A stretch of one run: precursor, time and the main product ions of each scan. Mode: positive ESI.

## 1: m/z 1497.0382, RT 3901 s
- x=898.6187 y=100
- x=895.6034 y=82
- x=896.6044 y=63
- x=877.5991 y=61
- x=880.7028 y=58
- x=878.5894 y=54
- x=897.6600 y=53
- x=879.6069 y=46
- x=599.5720 y=44
- x=873.6787 y=27
- x=744.5969 y=17
- x=1312.0845 y=16
- x=923.6735 y=15
- x=602.7377 y=13
- x=1216.9310 y=12
- x=600.6472 y=11
- x=574.7172 y=10
- x=601.7535 y=10

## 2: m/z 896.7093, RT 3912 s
- x=861.8532 y=100
- x=879.9070 y=50
- x=879.0163 y=44
- x=711.8763 y=33
- x=196.9763 y=22
- x=613.5209 y=22
- x=614.7934 y=21
- x=616.2291 y=21
- x=878.1019 y=14
- x=837.8163 y=13
- x=838.7849 y=13
- x=492.4915 y=10
- x=184.0994 y=8
- x=490.5163 y=8
- x=597.6895 y=8
- x=543.6544 y=6
- x=836.7476 y=6
- x=671.9636 y=6

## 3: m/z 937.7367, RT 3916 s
- x=639.3827 y=100
- x=818.5366 y=34
- x=800.5289 y=25
- x=877.6109 y=22
- x=859.6017 y=19
- x=104.1067 y=17
- x=580.3105 y=14
- x=676.5370 y=14
- x=860.5446 y=14
- x=456.3177 y=9
- x=263.9957 y=9
- x=184.0729 y=8
- x=306.0059 y=7
- x=262.2525 y=5
- x=264.2676 y=5
- x=694.5478 y=4
- x=640.3893 y=3
- x=614.3507 y=3

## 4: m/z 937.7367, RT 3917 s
- x=877.7143 y=100
- x=639.5070 y=97
- x=919.8184 y=27
- x=878.7052 y=11
- x=895.6772 y=8
- x=638.5401 y=6
- x=818.6534 y=5
- x=920.9433 y=5
- x=859.7560 y=3
- x=879.7878 y=3
- x=637.4131 y=3
- x=901.6572 y=3
- x=919.1392 y=2
- x=806.7135 y=2
- x=902.9796 y=2

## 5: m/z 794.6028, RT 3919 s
- x=184.0416 y=100
- x=653.7322 y=40
- x=735.7179 y=34
- x=526.4771 y=10
- x=652.7883 y=4
- x=185.0624 y=3
- x=508.6091 y=3
- x=734.7805 y=3

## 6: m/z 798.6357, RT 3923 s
- x=183.9882 y=100
- x=738.7238 y=50
- x=739.7389 y=29
- x=614.7225 y=17
- x=615.7209 y=13
- x=530.4819 y=4
- x=657.6927 y=4
- x=184.9839 y=4
- x=628.7510 y=3
- x=264.2953 y=2

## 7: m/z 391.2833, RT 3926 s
- x=148.9839 y=100
- x=279.1383 y=91
- x=166.9608 y=21
- x=113.0599 y=21
- x=71.0707 y=12
- x=261.1406 y=9

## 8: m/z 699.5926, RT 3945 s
- x=429.4081 y=100
- x=357.3567 y=44
- x=681.6935 y=32
- x=375.3764 y=13
- x=269.3090 y=5
- x=385.3995 y=3
- x=447.4303 y=2

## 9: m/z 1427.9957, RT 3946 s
- x=601.7792 y=100
- x=1410.1996 y=93
- x=817.4087 y=77
- x=575.3445 y=64
- x=1222.4692 y=48
- x=1368.0427 y=46
- x=771.8026 y=45
- x=970.2528 y=44
- x=1112.5272 y=44
- x=1385.2440 y=44
- x=1139.4504 y=38
- x=1369.1848 y=37
- x=1328.4301 y=36
- x=1013.1823 y=35
- x=1028.0852 y=34
- x=1284.4364 y=33
- x=843.8998 y=32
- x=801.6954 y=31

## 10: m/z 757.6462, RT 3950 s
- x=184.0168 y=100
- x=699.8602 y=72
- x=739.8013 y=31
- x=697.7712 y=24
- x=698.7377 y=19
- x=616.8214 y=17
- x=392.3662 y=9
- x=184.9828 y=8
- x=738.8687 y=7
- x=696.9230 y=4
- x=366.1850 y=4
- x=281.1561 y=3
- x=429.4697 y=3
- x=470.5450 y=3
- x=633.8297 y=3
- x=574.9033 y=3
- x=723.1128 y=3
- x=573.8316 y=3

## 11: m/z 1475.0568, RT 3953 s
- x=875.6761 y=100
- x=876.6688 y=89
- x=874.6552 y=88
- x=873.6528 y=72
- x=601.6458 y=39
- x=600.7558 y=38
- x=599.6495 y=36
- x=602.6619 y=34
- x=856.6530 y=6
- x=857.6437 y=5
- x=858.8140 y=3
- x=851.7782 y=3
- x=897.6703 y=2

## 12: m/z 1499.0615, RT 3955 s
- x=898.7129 y=100
- x=897.5957 y=80
- x=880.6771 y=43
- x=879.6681 y=43
- x=900.6819 y=30
- x=899.6611 y=22
- x=874.6611 y=18
- x=873.8140 y=17
- x=625.7161 y=14
- x=602.7722 y=13
- x=626.7577 y=11
- x=601.6880 y=11
- x=600.6996 y=7
- x=599.5822 y=7
- x=875.6606 y=6
- x=876.5986 y=6
- x=896.5027 y=4
- x=906.7225 y=4

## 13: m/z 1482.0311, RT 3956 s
- x=883.6162 y=100
- x=873.6243 y=97
- x=879.7799 y=81
- x=881.6982 y=59
- x=879.0818 y=47
- x=877.7017 y=38
- x=875.6316 y=38
- x=603.6768 y=34
- x=601.7183 y=32
- x=880.6958 y=30
- x=1464.0457 y=29
- x=1165.7349 y=20
- x=606.7118 y=20
- x=1450.1550 y=18
- x=1465.2600 y=18
- x=899.7126 y=18
- x=1015.9512 y=18
- x=766.8046 y=18

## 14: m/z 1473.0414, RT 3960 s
- x=873.5702 y=100
- x=874.5936 y=89
- x=600.7010 y=41
- x=599.6470 y=40
- x=855.6373 y=4
- x=856.7029 y=4

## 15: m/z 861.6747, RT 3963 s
- x=829.8425 y=100
- x=843.8703 y=84
- x=802.8189 y=72
- x=196.9914 y=66
- x=844.8573 y=60
- x=677.7733 y=49
- x=779.8318 y=49
- x=665.7556 y=47
- x=830.8808 y=43
- x=801.9133 y=38
- x=609.7443 y=34
- x=797.7554 y=33
- x=651.7829 y=32
- x=477.5526 y=31
- x=683.5929 y=27
- x=744.7307 y=26
- x=805.6635 y=26
- x=237.1005 y=25

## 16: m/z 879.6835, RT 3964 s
- x=861.8937 y=100
- x=847.7975 y=70
- x=748.7513 y=31
- x=820.6927 y=29
- x=738.8179 y=27
- x=641.5942 y=18
- x=762.7535 y=15
- x=597.6583 y=14
- x=695.8173 y=12
- x=802.8100 y=12
- x=197.1077 y=10
- x=623.5480 y=9
- x=696.6652 y=8
- x=575.6090 y=7
- x=595.5858 y=7
- x=821.7433 y=7
- x=829.6785 y=6
- x=557.6229 y=6

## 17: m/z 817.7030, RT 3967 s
- x=184.0162 y=100
- x=799.8081 y=24
- x=185.0020 y=24
- x=186.0025 y=10
- x=799.0154 y=2

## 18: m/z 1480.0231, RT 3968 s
- x=878.7478 y=100
- x=877.6274 y=77
- x=879.7787 y=63
- x=876.6724 y=61
- x=601.7230 y=41
- x=602.6959 y=37
- x=603.6351 y=36
- x=604.6096 y=22
- x=875.6832 y=19
- x=605.6870 y=15
- x=1448.0321 y=7
- x=859.7448 y=6
- x=903.6449 y=6
- x=1199.0426 y=6
- x=861.6282 y=6
- x=1421.5016 y=5
- x=897.8445 y=5
- x=880.7026 y=5

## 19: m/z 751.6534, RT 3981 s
- x=184.0729 y=100
- x=185.0766 y=33
- x=186.0775 y=25
- x=362.2757 y=11
- x=361.2733 y=8
- x=388.2944 y=8
- x=146.9807 y=7
- x=119.0850 y=6
- x=390.2772 y=6
- x=627.5869 y=6
- x=391.2803 y=4
- x=91.0538 y=4
- x=129.0539 y=4
- x=293.3006 y=4
- x=95.0850 y=4
- x=107.0861 y=4
- x=133.1022 y=4
- x=648.1394 y=3

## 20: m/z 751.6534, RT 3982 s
- x=390.3264 y=100
- x=391.3152 y=86
- x=627.6904 y=45
- x=733.6851 y=40
- x=361.3877 y=22
- x=362.3166 y=21
- x=365.4089 y=19
- x=184.0235 y=18
- x=364.2616 y=17
- x=610.6432 y=14
- x=692.6063 y=13
- x=388.3569 y=13
- x=392.3842 y=9
- x=387.3731 y=8
- x=185.0689 y=7
- x=708.5395 y=6
- x=393.4050 y=6
- x=734.3516 y=5

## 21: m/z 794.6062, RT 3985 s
- x=184.0421 y=100
- x=653.7313 y=74
- x=735.7528 y=43
- x=526.4734 y=10
- x=652.7709 y=6
- x=734.7039 y=4
- x=508.5275 y=3
- x=185.0375 y=3

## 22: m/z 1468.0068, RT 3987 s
- x=867.6387 y=100
- x=891.6586 y=32
- x=873.6145 y=30
- x=849.7256 y=28
- x=1077.8142 y=26
- x=869.7205 y=26
- x=877.8112 y=24
- x=812.8547 y=19
- x=1432.1730 y=19
- x=1371.5558 y=18
- x=896.0465 y=16
- x=601.9017 y=15
- x=1424.8788 y=15
- x=717.6896 y=14
- x=1451.0610 y=13
- x=1351.6334 y=11
- x=865.6165 y=11
- x=550.6582 y=7

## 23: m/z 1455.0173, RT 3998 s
- x=852.7375 y=100
- x=877.6840 y=91
- x=857.6757 y=85
- x=601.6354 y=70
- x=878.7307 y=67
- x=851.6720 y=57
- x=855.7120 y=53
- x=879.6973 y=52
- x=604.6587 y=50
- x=602.7170 y=45
- x=578.6409 y=42
- x=873.7477 y=40
- x=579.6654 y=34
- x=876.6628 y=34
- x=603.6676 y=33
- x=837.5647 y=31
- x=853.6434 y=30
- x=854.7084 y=29

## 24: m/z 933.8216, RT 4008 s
- x=184.0732 y=100
- x=869.6443 y=72
- x=635.3881 y=49
- x=901.6707 y=41
- x=593.9229 y=19
- x=215.8284 y=19
- x=236.2219 y=18
- x=540.4337 y=18
- x=294.7498 y=17
- x=618.4327 y=17
- x=577.3896 y=17
- x=139.1636 y=16
- x=133.9180 y=15
- x=90.0338 y=15
- x=627.6037 y=15

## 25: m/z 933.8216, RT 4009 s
- x=916.0339 y=100
- x=816.7855 y=88
- x=898.9913 y=80
- x=873.7567 y=77
- x=916.9691 y=63
- x=635.6086 y=46
- x=901.9096 y=44
- x=869.9116 y=43
- x=650.3126 y=32
- x=578.3960 y=25
- x=802.9925 y=23
- x=611.6113 y=23
- x=898.0379 y=21
- x=897.2139 y=21
- x=915.1603 y=20
- x=875.9230 y=20
- x=651.6456 y=20
- x=604.7583 y=19

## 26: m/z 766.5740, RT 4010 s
- x=184.0005 y=100
- x=625.6498 y=82
- x=707.6588 y=25
- x=526.4573 y=13
- x=723.6207 y=3
- x=748.7761 y=3
- x=706.7028 y=3
- x=480.4427 y=3
- x=641.7266 y=3
- x=624.7759 y=2
- x=749.6779 y=2

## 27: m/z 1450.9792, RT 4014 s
- x=274.9688 y=100
- x=577.5179 y=49
- x=601.5183 y=46
- x=256.9584 y=11
- x=265.2524 y=5
- x=95.0850 y=4
- x=109.1009 y=4
- x=176.9921 y=3
- x=239.2369 y=3
- x=195.0019 y=2
- x=263.2367 y=2
- x=135.1171 y=2

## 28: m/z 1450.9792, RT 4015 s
- x=875.6870 y=100
- x=851.6669 y=86
- x=577.6315 y=44
- x=601.7029 y=37
- x=851.0178 y=7
- x=877.7799 y=6
- x=875.0431 y=6
- x=857.7277 y=6
- x=833.7062 y=5
- x=849.5845 y=5
- x=603.7896 y=4
- x=600.9415 y=3
- x=876.7937 y=2

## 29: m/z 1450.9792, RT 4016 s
- x=873.6074 y=100
- x=875.6807 y=81
- x=599.6920 y=63
- x=849.7102 y=54
- x=876.6611 y=52
- x=855.6915 y=45
- x=600.5916 y=37
- x=852.6624 y=37
- x=874.5948 y=37
- x=1432.6019 y=34
- x=851.7240 y=34
- x=575.5638 y=33
- x=850.7273 y=31
- x=602.7158 y=25
- x=576.5974 y=21
- x=601.8210 y=21
- x=1433.3339 y=17
- x=1170.9032 y=15

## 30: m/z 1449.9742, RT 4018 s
- x=873.6664 y=100
- x=875.7177 y=96
- x=575.7123 y=60
- x=855.7457 y=56
- x=849.6707 y=48
- x=599.7097 y=42
- x=577.6372 y=39
- x=601.7255 y=34
- x=851.6964 y=31
- x=1432.4897 y=30
- x=847.6898 y=16
- x=849.0210 y=14
- x=1170.0530 y=14
- x=600.6982 y=13
- x=1187.6891 y=13
- x=850.6678 y=12
- x=823.3312 y=12
- x=877.9442 y=10

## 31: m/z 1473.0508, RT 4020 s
- x=274.9689 y=100
- x=599.5029 y=50
- x=600.5062 y=41
- x=256.9591 y=11
- x=95.0851 y=7
- x=263.2381 y=7
- x=195.0014 y=4
- x=176.9919 y=4
- x=109.1008 y=4
- x=465.6656 y=3
- x=275.9740 y=3
- x=978.7182 y=3
- x=621.6608 y=3
- x=243.1197 y=3
- x=110.1296 y=3
- x=678.9129 y=3
- x=660.9795 y=3
- x=91.0537 y=3

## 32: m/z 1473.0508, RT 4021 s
- x=874.5947 y=100
- x=873.5912 y=94
- x=599.6191 y=42
- x=600.7135 y=39
- x=855.6322 y=4
- x=856.5350 y=4

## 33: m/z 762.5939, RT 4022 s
- x=184.0573 y=100
- x=575.6743 y=58
- x=489.5306 y=22
- x=465.5327 y=14
- x=185.0881 y=14
- x=745.8339 y=12
- x=621.7288 y=4
- x=186.0952 y=4
- x=577.7095 y=3
- x=491.5286 y=3
- x=727.9279 y=3
- x=521.6608 y=3
- x=463.5056 y=2

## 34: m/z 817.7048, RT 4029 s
- x=184.0029 y=100
- x=799.8838 y=23
- x=185.0255 y=22
- x=186.0293 y=6

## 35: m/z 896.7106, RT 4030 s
- x=879.7855 y=100
- x=797.7684 y=13
- x=613.7145 y=11
- x=525.5118 y=9
- x=593.7120 y=8
- x=327.3453 y=8
- x=711.8529 y=8
- x=245.1930 y=8
- x=545.6957 y=7
- x=729.8532 y=7
- x=639.6913 y=7
- x=523.4586 y=7
- x=217.1228 y=7
- x=307.2020 y=7
- x=661.6998 y=7
- x=257.2157 y=7
- x=409.5047 y=7
- x=259.2176 y=7

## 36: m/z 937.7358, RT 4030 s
- x=639.3829 y=100
- x=818.5374 y=35
- x=800.5290 y=27
- x=877.6113 y=26
- x=104.1066 y=19
- x=859.6023 y=18
- x=860.5487 y=17
- x=676.5352 y=14
- x=580.3107 y=14
- x=456.3167 y=10
- x=263.9966 y=9
- x=306.0045 y=7
- x=262.2525 y=6
- x=184.0732 y=5
- x=264.2679 y=4
- x=637.3696 y=4
- x=694.5447 y=4
- x=614.3483 y=3

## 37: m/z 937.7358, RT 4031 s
- x=877.7570 y=100
- x=639.5403 y=97
- x=919.9470 y=25
- x=878.7550 y=12
- x=895.7540 y=7
- x=919.3404 y=5
- x=818.7426 y=5
- x=859.7894 y=5
- x=638.6483 y=4
- x=920.8667 y=3
- x=614.5743 y=3
- x=903.0587 y=2
- x=861.8855 y=2
- x=637.7555 y=2

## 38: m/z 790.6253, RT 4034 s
- x=183.9847 y=100
- x=649.6588 y=24
- x=747.6500 y=12
- x=185.0008 y=11
- x=605.6636 y=10
- x=731.6348 y=5
- x=773.7711 y=3
- x=772.7852 y=3
- x=186.0045 y=3
- x=730.6543 y=3
- x=602.6061 y=2

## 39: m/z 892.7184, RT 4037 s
- x=226.1071 y=100
- x=892.7166 y=97
- x=184.0731 y=15
- x=224.0917 y=7

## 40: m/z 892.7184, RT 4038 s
- x=226.0446 y=100
- x=619.6394 y=23
- x=810.7372 y=22
- x=742.7222 y=18
- x=593.6341 y=18
- x=577.6484 y=16
- x=874.8607 y=12
- x=592.6696 y=11
- x=674.6058 y=11
- x=606.5573 y=10
- x=538.4745 y=9
- x=860.8663 y=9
- x=768.7326 y=8
- x=618.6707 y=8
- x=831.7618 y=7
- x=875.8482 y=7
- x=796.7318 y=6
- x=620.6144 y=6

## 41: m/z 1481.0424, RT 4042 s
- x=877.6285 y=100
- x=876.6886 y=90
- x=878.5995 y=78
- x=875.6190 y=65
- x=880.6855 y=64
- x=879.5961 y=45
- x=606.6972 y=39
- x=605.7037 y=36
- x=602.6565 y=23
- x=604.7742 y=23
- x=603.9099 y=22
- x=1463.4563 y=18
- x=601.6810 y=16
- x=903.6515 y=16
- x=851.5712 y=14
- x=852.5669 y=13
- x=904.8190 y=8
- x=853.7196 y=7

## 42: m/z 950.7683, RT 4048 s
- x=892.9589 y=100
- x=933.1241 y=49
- x=817.8624 y=25
- x=932.1483 y=24
- x=901.8344 y=17
- x=818.8464 y=16
- x=891.8879 y=16
- x=889.8569 y=15
- x=890.8828 y=14
- x=934.0461 y=14
- x=666.6880 y=13
- x=649.6171 y=12
- x=909.0797 y=12
- x=634.4760 y=11
- x=768.7814 y=11
- x=865.6417 y=11
- x=667.7069 y=10
- x=723.8051 y=9

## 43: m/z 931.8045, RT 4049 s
- x=914.1160 y=100
- x=871.8267 y=94
- x=800.9654 y=51
- x=872.7684 y=50
- x=633.5073 y=49
- x=913.0852 y=46
- x=605.7313 y=37
- x=630.6475 y=30
- x=914.9050 y=30
- x=870.9756 y=30
- x=873.6656 y=29
- x=896.8270 y=29
- x=835.0917 y=29
- x=868.8036 y=27
- x=888.1220 y=22
- x=647.7137 y=22
- x=287.1653 y=22
- x=526.5593 y=20

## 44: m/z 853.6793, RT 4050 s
- x=794.7839 y=100
- x=712.8095 y=50
- x=793.7620 y=31
- x=183.9880 y=20
- x=835.9783 y=17
- x=810.7086 y=10
- x=837.0300 y=9
- x=670.8799 y=7
- x=808.9634 y=6
- x=809.9051 y=6
- x=579.6283 y=5
- x=795.6667 y=5
- x=580.6058 y=4
- x=711.9209 y=4
- x=817.8349 y=3
- x=185.0903 y=3
- x=555.3908 y=3
- x=566.6578 y=3

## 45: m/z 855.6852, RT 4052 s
- x=184.0730 y=100
- x=185.0759 y=10
- x=729.2410 y=6
- x=672.6259 y=6
- x=256.9576 y=6
- x=804.3396 y=6
- x=280.9980 y=6
- x=622.1843 y=6
- x=234.0396 y=6
- x=800.0385 y=5
- x=303.2996 y=5
- x=233.2820 y=5
- x=704.7211 y=5
- x=93.0667 y=5
- x=116.8995 y=5

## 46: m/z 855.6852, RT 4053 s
- x=796.7016 y=100
- x=837.9880 y=58
- x=797.8593 y=47
- x=795.7682 y=37
- x=714.8477 y=35
- x=837.0416 y=28
- x=839.1863 y=20
- x=184.1035 y=18
- x=692.9687 y=16
- x=672.7421 y=15
- x=826.1472 y=14
- x=600.8887 y=12
- x=554.5601 y=10
- x=812.4000 y=9
- x=557.3766 y=9
- x=826.8521 y=8
- x=712.9420 y=8
- x=846.5414 y=8

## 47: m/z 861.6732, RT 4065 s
- x=843.7625 y=100
- x=829.8694 y=77
- x=811.7707 y=44
- x=602.7079 y=42
- x=355.2514 y=39
- x=197.0374 y=38
- x=604.6577 y=38
- x=802.8154 y=33
- x=797.8676 y=23
- x=601.6655 y=22
- x=779.8325 y=21
- x=605.7126 y=20
- x=576.7568 y=19
- x=677.8750 y=18
- x=579.7532 y=17
- x=575.6804 y=17
- x=737.7380 y=16
- x=577.7082 y=16

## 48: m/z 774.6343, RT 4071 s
- x=184.0624 y=100
- x=731.6865 y=23
- x=390.3989 y=15
- x=633.7712 y=11
- x=185.0434 y=8
- x=756.8448 y=6
- x=385.3623 y=5
- x=601.7677 y=3
- x=506.5546 y=3
- x=757.8681 y=3
- x=755.9265 y=3

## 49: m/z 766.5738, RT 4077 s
- x=625.5992 y=100
- x=183.9793 y=83
- x=707.6379 y=25
- x=579.6493 y=12
- x=578.6325 y=12
- x=526.4302 y=10
- x=493.5084 y=7
- x=492.4775 y=5
- x=467.4611 y=5
- x=723.6682 y=4
- x=749.6782 y=4
- x=550.5765 y=4
- x=706.6796 y=4
- x=551.6307 y=4
- x=605.6650 y=3
- x=577.6249 y=3
- x=468.4866 y=3
- x=466.4235 y=3

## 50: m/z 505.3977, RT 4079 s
- x=487.4854 y=100
- x=488.4822 y=26
- x=447.5130 y=19
- x=497.4791 y=15
- x=469.5074 y=15
- x=445.5226 y=14
- x=446.5062 y=14
- x=227.2648 y=14
- x=431.5268 y=9
- x=283.1920 y=8
- x=353.4337 y=7
- x=401.4109 y=7
- x=249.3043 y=6
- x=199.1825 y=5
- x=489.3789 y=5
- x=263.2272 y=5
- x=297.2677 y=4
- x=209.1975 y=4

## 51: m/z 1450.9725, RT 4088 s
- x=875.6813 y=100
- x=851.6276 y=99
- x=601.6206 y=47
- x=577.7770 y=38
- x=873.6478 y=23
- x=874.7557 y=19
- x=849.7147 y=14
- x=1434.4442 y=11
- x=850.9658 y=10
- x=575.6559 y=10
- x=599.8416 y=9
- x=856.5160 y=8
- x=855.6605 y=7
- x=857.6455 y=7
- x=1415.8650 y=6
- x=600.6249 y=6
- x=877.6552 y=5
- x=852.4589 y=5

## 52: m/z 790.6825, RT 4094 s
- x=184.0106 y=100
- x=549.6020 y=77
- x=603.6490 y=57
- x=649.6578 y=56
- x=575.6130 y=50
- x=747.5999 y=33
- x=773.8725 y=28
- x=517.5216 y=27
- x=521.5673 y=26
- x=493.5345 y=24
- x=605.6458 y=24
- x=519.5535 y=20
- x=491.5054 y=19
- x=489.5361 y=16
- x=185.0073 y=11
- x=731.6544 y=10
- x=547.6000 y=10
- x=577.6575 y=9

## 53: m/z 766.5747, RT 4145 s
- x=625.6578 y=100
- x=184.0289 y=84
- x=707.6942 y=29
- x=493.5615 y=19
- x=579.6857 y=18
- x=748.9398 y=17
- x=551.6721 y=16
- x=526.4850 y=11
- x=495.6010 y=8
- x=521.5728 y=8
- x=465.4948 y=7
- x=467.4667 y=6
- x=523.6227 y=6
- x=577.6840 y=4
- x=723.7011 y=4
- x=706.7625 y=4
- x=749.9063 y=3
- x=549.7643 y=3

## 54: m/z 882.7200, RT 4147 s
- x=865.9130 y=100
- x=561.6466 y=72
- x=822.6746 y=16
- x=865.2296 y=14
- x=611.6372 y=14
- x=597.7160 y=13
- x=587.6349 y=13
- x=573.7155 y=11
- x=535.7004 y=10
- x=623.6507 y=10
- x=625.7474 y=10
- x=847.8815 y=9
- x=601.6672 y=9
- x=585.6365 y=9
- x=504.4606 y=8
- x=197.0087 y=6
- x=583.6248 y=6
- x=589.7395 y=6

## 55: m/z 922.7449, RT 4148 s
- x=905.8773 y=100
- x=600.6379 y=79
- x=601.6247 y=67
- x=904.8778 y=55
- x=599.6523 y=33
- x=602.6401 y=30
- x=624.6105 y=25
- x=625.6335 y=20
- x=603.6552 y=18
- x=623.5942 y=17
- x=622.6893 y=9
- x=887.9018 y=7
- x=574.6819 y=7
- x=626.6345 y=6
- x=337.3852 y=5
- x=621.6992 y=4
- x=575.5926 y=4
- x=627.6468 y=4

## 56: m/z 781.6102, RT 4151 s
- x=197.0217 y=100
- x=749.7163 y=28
- x=763.7162 y=21
- x=585.6509 y=18
- x=699.6776 y=17
- x=597.6728 y=14
- x=571.6893 y=14
- x=510.5763 y=12
- x=529.6250 y=10
- x=722.6545 y=10
- x=507.5449 y=10
- x=535.5623 y=9
- x=671.6203 y=9
- x=537.6995 y=9
- x=685.6790 y=9
- x=721.6262 y=9
- x=495.5414 y=8
- x=237.0771 y=8

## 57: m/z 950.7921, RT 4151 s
- x=621.6932 y=100
- x=693.7321 y=97
- x=645.6509 y=78
- x=646.6422 y=69
- x=694.6990 y=68
- x=622.6198 y=61
- x=671.7356 y=29
- x=695.6849 y=23
- x=934.1406 y=23
- x=623.6697 y=23
- x=647.7798 y=22
- x=932.3552 y=13
- x=933.4241 y=9
- x=351.3472 y=8
- x=673.6692 y=8
- x=651.3836 y=6
- x=653.3646 y=6
- x=676.8414 y=6

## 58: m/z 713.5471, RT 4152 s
- x=197.0320 y=100
- x=681.6411 y=30
- x=695.6631 y=21
- x=517.5424 y=17
- x=631.5823 y=14
- x=529.5528 y=11
- x=503.6677 y=11
- x=617.5428 y=10
- x=237.0692 y=9
- x=461.4697 y=9
- x=603.5784 y=8
- x=535.4737 y=7
- x=589.5715 y=7
- x=563.5189 y=6
- x=577.5731 y=6
- x=521.4656 y=5
- x=203.1225 y=5
- x=271.2310 y=5

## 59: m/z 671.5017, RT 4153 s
- x=197.0118 y=100
- x=639.5688 y=35
- x=653.6411 y=22
- x=461.5480 y=13
- x=487.5113 y=12
- x=237.0704 y=10
- x=575.5892 y=9
- x=419.4044 y=8
- x=589.5440 y=6
- x=643.6805 y=6
- x=615.5337 y=6
- x=507.5229 y=5
- x=211.1287 y=5
- x=547.5052 y=5
- x=640.5563 y=5
- x=473.5228 y=5
- x=561.5824 y=5
- x=229.1675 y=4

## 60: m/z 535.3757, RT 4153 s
- x=197.0120 y=100
- x=503.4356 y=31
- x=517.4245 y=24
- x=351.3358 y=10
- x=237.0837 y=10
- x=325.3210 y=9
- x=339.2824 y=9
- x=283.2437 y=9
- x=439.3963 y=7
- x=479.5037 y=5
- x=507.4327 y=5
- x=453.2845 y=5
- x=215.1265 y=5
- x=269.2383 y=5
- x=297.2990 y=4
- x=217.1688 y=4
- x=229.1144 y=4
- x=337.3829 y=4

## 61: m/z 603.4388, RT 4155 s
- x=197.0217 y=100
- x=571.5221 y=29
- x=585.4855 y=23
- x=419.5098 y=11
- x=407.4241 y=10
- x=393.4541 y=9
- x=237.1252 y=9
- x=507.4247 y=9
- x=521.5226 y=7
- x=351.3729 y=6
- x=575.5170 y=5
- x=533.4415 y=5
- x=479.4693 y=5
- x=154.0067 y=4
- x=263.2064 y=4
- x=283.2115 y=4
- x=441.3691 y=4
- x=493.3181 y=4

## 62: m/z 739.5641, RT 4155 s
- x=197.0627 y=100
- x=707.7263 y=39
- x=721.6849 y=25
- x=543.5868 y=19
- x=529.6386 y=15
- x=555.6514 y=15
- x=643.6403 y=12
- x=711.7095 y=11
- x=237.2184 y=10
- x=615.4711 y=9
- x=487.5806 y=9
- x=541.5751 y=8
- x=589.6477 y=7
- x=657.6494 y=7
- x=549.5070 y=6
- x=561.5417 y=6
- x=575.5799 y=6
- x=547.5998 y=6

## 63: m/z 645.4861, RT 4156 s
- x=197.0387 y=100
- x=613.5986 y=29
- x=627.6093 y=24
- x=449.4758 y=13
- x=435.4315 y=13
- x=563.4977 y=12
- x=461.4884 y=10
- x=237.0565 y=10
- x=549.5771 y=7
- x=393.3737 y=7
- x=521.5286 y=7
- x=509.5040 y=6
- x=535.4983 y=6
- x=467.3816 y=6
- x=575.5629 y=6
- x=257.3150 y=5
- x=299.3099 y=5
- x=231.1615 y=5

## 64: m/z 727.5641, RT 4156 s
- x=197.0721 y=100
- x=695.6903 y=38
- x=709.7159 y=34
- x=531.6033 y=15
- x=543.6870 y=14
- x=517.5546 y=13
- x=645.6481 y=12
- x=237.0897 y=11
- x=631.6136 y=11
- x=475.4846 y=11
- x=617.5707 y=10
- x=577.5231 y=10
- x=696.7796 y=9
- x=549.5487 y=8
- x=603.6478 y=7
- x=509.5912 y=7
- x=441.4978 y=6
- x=535.5561 y=6

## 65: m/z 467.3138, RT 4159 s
- x=197.0567 y=100
- x=435.3687 y=30
- x=449.4099 y=29
- x=237.1208 y=14
- x=283.2397 y=13
- x=257.2489 y=12
- x=215.1361 y=11
- x=271.3085 y=6
- x=263.1428 y=6
- x=371.3005 y=5
- x=417.3418 y=5
- x=439.4927 y=4
- x=275.1477 y=4
- x=277.1288 y=4
- x=385.4040 y=4
- x=203.2565 y=4
- x=403.4214 y=4
- x=211.1117 y=3

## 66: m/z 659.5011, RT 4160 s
- x=197.0983 y=100
- x=627.6797 y=29
- x=641.7047 y=29
- x=449.5109 y=12
- x=463.4647 y=11
- x=549.5130 y=9
- x=509.4794 y=8
- x=628.6670 y=8
- x=237.1288 y=7
- x=563.5518 y=7
- x=577.5968 y=6
- x=407.4521 y=6
- x=481.5809 y=6
- x=495.5116 y=4
- x=257.3251 y=4
- x=535.4414 y=4
- x=631.7327 y=4
- x=381.4174 y=4

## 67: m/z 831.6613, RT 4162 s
- x=799.8298 y=100
- x=813.9714 y=28
- x=803.8790 y=27
- x=184.0423 y=24
- x=749.7526 y=17
- x=707.7001 y=15
- x=775.7881 y=13
- x=705.6993 y=12
- x=735.7143 y=12
- x=721.7794 y=10
- x=690.8942 y=10
- x=639.7078 y=10
- x=781.8591 y=9
- x=367.4161 y=9
- x=681.7903 y=9
- x=693.8075 y=8
- x=517.4996 y=8
- x=571.6359 y=8

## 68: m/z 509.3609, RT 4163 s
- x=197.0270 y=100
- x=491.4234 y=29
- x=477.3889 y=26
- x=299.2452 y=12
- x=237.1082 y=7
- x=427.3204 y=6
- x=231.1844 y=6
- x=257.2449 y=6
- x=313.3332 y=6
- x=331.2383 y=5
- x=271.2481 y=5
- x=203.0965 y=4
- x=492.3423 y=4
- x=217.1776 y=4
- x=177.1523 y=4
- x=481.5117 y=4
- x=163.1450 y=3
- x=301.2710 y=3

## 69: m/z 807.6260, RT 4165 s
- x=184.0730 y=100
- x=807.6280 y=52
- x=197.0806 y=33
- x=185.0765 y=8
- x=146.9815 y=6
- x=124.9996 y=3
- x=624.5046 y=3
- x=623.4974 y=3

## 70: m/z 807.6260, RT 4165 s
- x=535.5357 y=100
- x=536.5460 y=95
- x=549.5736 y=62
- x=747.6104 y=60
- x=550.5762 y=58
- x=578.5938 y=47
- x=183.9943 y=47
- x=577.6006 y=46
- x=533.5645 y=46
- x=748.6424 y=41
- x=547.5298 y=39
- x=534.5524 y=33
- x=509.5363 y=33
- x=548.5392 y=30
- x=537.5849 y=27
- x=521.4992 y=22
- x=510.5464 y=22
- x=564.6558 y=22

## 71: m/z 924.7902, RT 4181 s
- x=907.9716 y=100
- x=906.9554 y=44
- x=602.7078 y=25
- x=576.6586 y=23
- x=603.6661 y=22
- x=650.6920 y=18
- x=626.6978 y=18
- x=651.6896 y=16
- x=627.6827 y=15
- x=625.7221 y=14
- x=577.6852 y=14
- x=601.6868 y=13
- x=575.6383 y=11
- x=624.6821 y=10
- x=889.9630 y=6
- x=652.7346 y=6
- x=653.7263 y=5
- x=649.6548 y=5

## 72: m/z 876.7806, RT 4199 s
- x=859.9398 y=100
- x=577.6768 y=28
- x=578.6840 y=28
- x=602.6725 y=23
- x=597.6639 y=23
- x=579.6848 y=19
- x=576.6897 y=16
- x=603.6925 y=16
- x=601.6720 y=15
- x=621.6465 y=14
- x=575.6591 y=10
- x=859.1715 y=9
- x=841.9479 y=8
- x=580.6957 y=5
- x=600.6457 y=5
- x=604.6752 y=4
- x=599.6293 y=4
- x=595.6176 y=4

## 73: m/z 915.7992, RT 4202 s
- x=897.6854 y=100
- x=855.8517 y=80
- x=647.5653 y=39
- x=898.9250 y=39
- x=633.7007 y=37
- x=659.7687 y=29
- x=599.5872 y=26
- x=784.7383 y=22
- x=611.6921 y=16
- x=673.7336 y=14
- x=575.5787 y=13
- x=585.6964 y=12
- x=635.6610 y=12
- x=601.5807 y=9
- x=879.9725 y=9
- x=645.7169 y=8
- x=616.6471 y=8
- x=589.6324 y=7

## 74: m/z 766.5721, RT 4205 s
- x=183.9978 y=100
- x=625.6161 y=96
- x=707.6453 y=13
- x=526.4228 y=12
- x=480.4265 y=3
- x=493.4926 y=3
- x=723.5583 y=3
- x=748.8273 y=2
- x=467.4873 y=2
- x=749.8158 y=2
- x=521.6233 y=2

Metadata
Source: Papio anubis
Acquired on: LTQ Orbitrap Velos (Thermo Scientific)
Sample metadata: material: fetal cardiac tissue
Dataset: MetaboLights MTBLS426 - GNPS Sexual dimorphism in the fetal cardiac response to maternal nutrient restriction.
Accession: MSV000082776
